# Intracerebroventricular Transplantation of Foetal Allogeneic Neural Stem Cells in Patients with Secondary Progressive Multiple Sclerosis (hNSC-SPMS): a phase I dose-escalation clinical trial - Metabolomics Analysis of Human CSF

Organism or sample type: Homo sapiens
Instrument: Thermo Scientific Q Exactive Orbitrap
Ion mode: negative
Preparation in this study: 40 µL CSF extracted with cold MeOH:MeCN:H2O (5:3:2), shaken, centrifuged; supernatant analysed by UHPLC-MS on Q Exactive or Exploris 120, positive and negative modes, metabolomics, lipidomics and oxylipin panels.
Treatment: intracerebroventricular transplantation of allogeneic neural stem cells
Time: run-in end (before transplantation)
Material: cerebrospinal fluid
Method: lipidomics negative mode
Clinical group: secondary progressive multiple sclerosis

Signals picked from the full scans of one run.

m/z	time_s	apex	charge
191.1014	53	8.2e3	-
187.1333	53	8.2e3	-
130.0862	53	7.0e3	-
137.0710	54	9.8e4	-
202.1444	54	7.3e3	-
324.1931	54	7.8e3	-
150.0744	54	7.7e3	-
200.9033	55	1.3e4	-
179.1182	55	1.0e4	-
186.0667	55	8.5e3	-
230.0934	55	8.5e3	-
230.1299	55	8.3e3	-
136.0393	55	7.3e3	-
201.1240	55	6.6e3	-
134.0712	55	9.9e3	-
262.1200	55	8.7e3	-
215.1399	55	7.6e3	-
244.1554	55	7.2e3	-
524.1354	55	7.1e3	-
247.1453	55	7.0e3	-
293.1763	55	1.6e4	-
131.0353	55	1.3e4	-
237.0439	55	1.0e4	-
143.0815	55	9.8e3	-
142.0400	55	9.6e3	-
372.0661	55	8.3e3	-
288.1469	55	7.3e3	-
229.1192	55	7.3e3	-
226.1085	55	6.8e3	-
164.0902	55	6.5e3	-
233.1406	56	1.4e4	-
178.0615	56	1.4e4	-
254.8650	56	1.2e4	-
151.0696	56	9.3e3	-
173.0924	56	9.2e3	-
218.1044	56	7.6e3	-
203.1185	56	7.4e3	-
204.1139	56	4.3e4	-
272.1408	56	1.1e4	-
146.0813	56	1.1e4	-
276.1719	56	1.1e4	-
277.1560	56	8.2e3	-
148.0870	56	8.0e3	-
265.1309	56	7.4e3	-
315.1824	56	7.2e3	-
181.0612	56	7.0e3	-
210.0881	56	6.7e3	-
158.0352	56	7.1e3	-
270.2523	57	8.4e3	-
227.0219	57	8.6e3	-
208.0975	57	8.2e3	-
299.1514	57	8.2e3	-
197.1178	57	6.8e3	-
746.1378	58	1.0e4	-
301.1444	58	8.4e3	-
237.8711	58	2.1e4	-
337.2363	58	6.8e3	-
204.9035	59	3.4e4	-
194.9812	59	7.7e3	-
372.0661	59	7.7e3	-
291.1830	59	6.4e3	-
194.1294	59	8.7e3	-
129.0545	59	7.9e3	-
226.1559	59	9.8e3	-
203.9406	59	7.7e3	-
288.1820	60	9.1e3	-
221.0929	60	8.6e3	-
202.1444	60	7.8e3	-
132.9223	60	6.9e3	-
195.1385	60	1.4e4	-
291.1467	60	8.8e3	-
381.0094	60	7.7e3	-
246.1356	60	7.5e3	-
283.1919	61	7.3e3	-
399.0402	61	9.4e3	-
324.1933	61	7.2e3	-
285.1359	61	6.7e3	-
333.1935	61	6.4e3	-
231.1137	62	8.3e3	-
188.0924	62	6.5e3	-
186.0774	62	6.4e3	-
237.1438	62	7.2e3	-
190.0616	62	6.9e3	-
320.0340	62	6.9e3	-
257.2397	62	1.2e4	-
136.0393	62	6.5e3	-
286.1665	63	1.3e4	-
142.0863	63	1.2e4	-
244.1554	63	9.5e3	-
219.0071	63	9.4e3	-
188.0099	64	1.3e4	-
294.1463	64	9.4e3	-
277.1561	64	7.3e3	-
157.1225	64	9.4e4	1
209.0668	64	8.9e3	-
253.1196	64	7.8e3	-
240.8706	65	3.3e4	-
595.1007	65	1.6e4	-
671.0994	65	1.0e4	-
195.9052	65	9.4e3	-
187.1335	65	9.0e3	-
315.1927	65	8.5e3	-
166.0865	66	1.0e5	-
257.1509	66	1.7e4	-
253.8663	66	1.7e4	-
320.1982	66	8.7e3	-
187.1080	66	7.9e3	-
148.0758	66	3.9e4	-
398.9442	66	3.0e4	-
595.1215	66	2.1e4	-
263.1401	66	1.7e4	-
447.0644	66	1.6e4	-
292.1671	66	1.4e4	-
231.1345	66	1.4e4	-
194.1180	66	1.1e4	-
236.1043	67	2.2e4	-
224.1283	67	2.0e4	-
228.1239	67	2.0e4	-
134.0349	67	1.7e4	-
141.0522	67	1.4e4	-
184.0095	67	1.4e4	-
138.0742	67	1.4e4	-
189.1239	67	1.3e4	-
133.0759	67	1.1e4	-
162.0188	67	1.0e4	-
242.2208	67	2.8e4	-
397.9452	67	2.8e4	-
280.1666	67	2.2e4	-
378.9516	67	2.1e4	-
238.1559	67	1.9e4	-
239.1636	67	1.8e4	-
202.9390	67	1.8e4	-
202.1078	67	1.7e4	-
170.0927	67	1.6e4	-
158.0714	67	1.6e4	-
178.0867	67	1.5e4	-
746.1380	67	1.2e4	-
158.0350	67	1.0e4	-
261.0417	67	6.0e4	-
171.1382	67	4.9e4	-
201.9039	67	3.4e4	-
168.0768	67	2.8e4	-
205.0977	67	2.7e4	-
238.8702	67	2.4e4	-
236.8703	67	2.2e4	-
310.1776	67	2.1e4	-
206.9057	67	2.0e4	-
242.8731	67	1.8e4	-
203.9043	67	1.8e4	-
245.1508	67	1.6e4	-
167.1181	67	1.5e4	-
160.0971	67	1.4e4	-
136.0393	67	9.4e3	-
143.0452	68	7.4e4	-
158.9745	68	7.1e4	-
139.0866	68	3.9e4	-
275.1144	68	3.2e4	-
384.9499	68	2.6e4	-
323.0473	68	2.6e4	-
261.1358	68	2.5e4	-
226.1441	68	2.5e4	-
399.9448	68	2.4e4	-
202.9029	68	2.4e4	-
214.1444	68	2.3e4	-
382.9496	68	2.2e4	-
212.1404	68	1.6e4	-
283.0493	68	1.5e4	-
173.0922	68	1.4e4	-
422.8535	68	1.3e4	-
139.0753	68	7.7e3	-
239.4460	68	1.0e5	-
164.8945	68	4.4e4	-
225.3775	68	4.2e4	-
224.6706	68	2.4e4	-
381.9505	68	2.2e4	-
234.8718	68	2.1e4	-
396.9440	68	2.0e4	-
126.0548	68	2.0e4	-
322.1774	68	1.9e4	-
192.9804	68	1.8e4	-
403.0532	68	1.5e4	-
169.0610	68	1.4e4	-
191.1183	68	1.2e4	-
149.0598	68	1.1e4	-
142.0499	68	1.1e4	-
150.0663	69	1.0e5	-
153.1023	69	9.3e4	1
170.1178	69	6.2e4	-
146.9649	69	6.1e4	-
248.1406	69	5.4e4	-
224.1403	69	4.1e4	-
225.1242	69	3.8e4	-
152.0707	69	3.3e4	-
246.1249	69	2.9e4	-
173.0712	69	2.2e4	-
199.1084	69	1.9e4	-
198.1242	69	1.9e4	-
200.1732	69	1.8e4	-
200.0821	69	1.7e4	-
322.0626	69	1.6e4	-
182.1176	69	1.5e4	-
160.0871	69	1.5e4	-
192.1023	69	1.4e4	-
138.0662	69	1.4e4	-
320.1977	69	1.3e4	-
127.0501	69	1.3e4	-
172.0971	69	3.8e4	-
184.0972	69	3.6e4	-
153.0660	69	3.6e4	-
185.0925	69	2.3e4	-
144.0655	69	1.6e4	-
218.1290	69	1.3e4	-
128.0341	69	1.0e4	-
159.1016	69	1.0e4	-
137.0708	69	1.0e5	-
155.0816	69	3.5e4	-
158.9381	69	3.0e4	-
301.0057	69	2.8e4	-
228.1237	69	2.6e4	-
297.2438	69	2.6e4	-
135.0552	69	2.6e4	-
278.1509	69	1.9e4	-
185.1288	69	1.4e4	-
142.0399	69	1.1e4	-
179.0560	69	1.1e4	-
183.1132	70	8.0e4	-
140.0705	70	7.3e4	-
151.0867	70	4.8e4	-
192.1137	70	4.4e4	-
170.0814	70	2.9e4	-
165.1024	70	2.6e4	-
158.0814	70	2.3e4	-
175.0617	70	1.9e4	-
147.0664	70	1.6e4	-
222.3164	70	1.5e4	-
171.0767	70	1.5e4	-
135.0440	70	1.3e4	-
189.1239	70	1.2e4	-
134.8934	70	1.2e4	-
132.9222	70	7.4e3	-
202.0288	70	5.9e4	-
197.0927	70	4.2e4	-
140.0818	70	1.9e4	-
200.9031	70	1.7e4	-
212.0749	70	1.7e4	-
508.1216	70	1.5e4	-
226.1199	70	1.4e4	-
447.0824	70	1.4e4	-
163.0503	70	1.0e4	-
194.9051	71	5.0e4	-
256.8659	71	2.5e4	-
136.0757	71	9.9e3	-
130.0861	71	9.5e3	-
238.6710	71	7.8e4	-
160.8918	71	6.4e4	-
223.6764	71	3.6e4	-
224.6752	71	1.4e4	-
299.0509	71	1.3e4	-
201.3224	71	1.3e4	-
204.0259	71	2.9e4	-
189.1025	71	2.7e4	-
150.0550	71	1.8e4	-
254.1509	71	1.6e4	-
259.1196	71	1.5e4	-
209.1290	72	6.3e4	-
233.1292	72	2.1e4	-
179.0705	72	1.6e4	-
134.0600	72	1.3e4	-
223.3796	72	9.0e4	-
149.0710	72	8.0e4	-
140.0706	72	7.6e4	-
163.0867	72	7.3e4	-
194.1177	72	1.7e4	-
277.1563	72	1.6e4	-
322.1775	72	1.5e4	-
145.0760	72	1.4e4	-
139.0502	72	1.4e4	-
146.0236	72	1.3e4	-
170.0716	72	1.1e4	-
344.9989	72	1.1e4	-
215.0094	73	2.9e4	-
192.1020	73	1.6e4	-
375.0425	73	1.5e4	-
272.1504	73	1.3e4	-
155.0702	73	1.1e4	-
204.1231	73	1.1e4	-
155.0606	73	8.0e3	-
143.0452	73	7.2e4	-
212.1037	73	3.4e4	-
186.1128	73	2.7e4	-
218.0936	73	2.0e4	-
274.1565	73	1.7e4	-
237.1361	73	1.5e4	-
271.1660	73	9.1e3	-
399.0399	74	1.5e4	-
254.8649	74	1.4e4	-
195.1383	74	1.4e4	-
281.1511	74	1.4e4	-
247.1446	74	1.3e4	-
169.0861	74	1.3e4	-
351.0161	74	1.2e4	-
447.0822	74	1.1e4	-
184.1167	74	7.9e3	-
166.9742	74	7.9e3	-
227.1399	74	2.1e4	-
240.1359	74	1.4e4	-
499.0900	74	1.3e4	-
320.0334	74	1.2e4	-
292.1669	74	1.1e4	-
243.1355	74	9.9e3	-
143.9903	75	1.6e4	-
241.1193	75	1.5e4	-
226.1078	75	1.3e4	-
211.1706	75	1.0e4	-
154.0975	75	2.3e4	-
399.9447	75	1.4e4	-
245.1405	75	1.3e4	-
210.1326	75	1.0e4	-
158.0712	75	1.0e4	-
154.1057	75	9.1e3	-
133.0760	75	8.3e3	-
189.0065	76	2.0e4	-
255.1718	76	1.6e4	-
184.0095	76	1.2e4	-
226.1197	76	1.1e4	-
197.1539	76	8.9e3	-
180.8586	76	8.6e3	-
279.1463	76	8.6e3	-
146.9649	76	6.0e4	-
266.1509	76	1.9e4	-
168.0018	76	1.7e4	-
242.8731	76	1.2e4	-
140.0706	76	6.9e4	-
251.1401	76	2.0e4	-
509.1181	76	1.0e4	-
224.1029	76	9.7e3	-
257.2395	77	1.7e4	-
345.0344	77	1.7e4	-
225.1851	77	1.3e4	-
372.0664	77	1.2e4	-
235.1449	77	2.4e4	-
267.1717	77	2.4e4	-
216.1236	77	2.2e4	-
209.0671	77	1.9e4	-
174.1126	77	1.8e4	-
322.1773	77	1.4e4	-
422.8526	77	1.3e4	-
170.0928	77	1.3e4	-
167.0705	77	8.7e3	-
155.0606	77	8.1e3	-
146.9649	78	5.8e4	-
175.0869	78	2.7e4	-
224.1283	78	2.1e4	-
237.8711	78	1.8e4	-
351.0163	78	1.4e4	-
271.2282	78	1.4e4	-
142.0863	78	1.4e4	-
138.0662	78	1.2e4	-
173.0819	78	8.9e3	-
137.0709	78	1.0e5	1
375.0245	78	3.4e4	-
154.0500	78	1.7e4	-
214.1889	78	1.4e4	-
184.1336	78	1.3e4	-
185.0817	78	1.1e4	-
426.0220	78	1.0e4	-
177.1025	78	3.5e4	-
299.0509	78	2.4e4	-
188.0095	78	2.0e4	-
204.9403	78	1.6e4	-
199.0976	78	1.4e4	-
746.1377	78	1.4e4	-
179.1180	78	1.4e4	-
431.0331	78	1.2e4	-
175.1333	78	1.1e4	-
149.0709	79	7.3e4	-
248.0794	79	5.9e4	-
497.1674	79	2.6e4	-
446.0849	79	2.5e4	-
238.9899	79	2.3e4	-
157.0610	79	1.7e4	-
160.0508	79	1.3e4	-
341.2078	79	1.2e4	-
148.0757	79	4.3e4	-
211.1448	79	3.8e4	-
284.1619	79	2.5e4	-
167.0897	79	2.2e4	-
265.1557	79	2.1e4	-
285.0648	79	1.7e4	-
238.6711	79	8.7e4	-
157.1224	79	7.6e4	-
140.0705	79	6.6e4	-
211.1085	79	6.2e4	-
207.1134	79	5.9e4	-
219.1134	79	2.9e4	-
171.0190	79	1.9e4	-
375.0422	79	1.8e4	-
345.0344	79	1.8e4	-
159.0554	79	1.7e4	-
191.1282	79	1.4e4	-
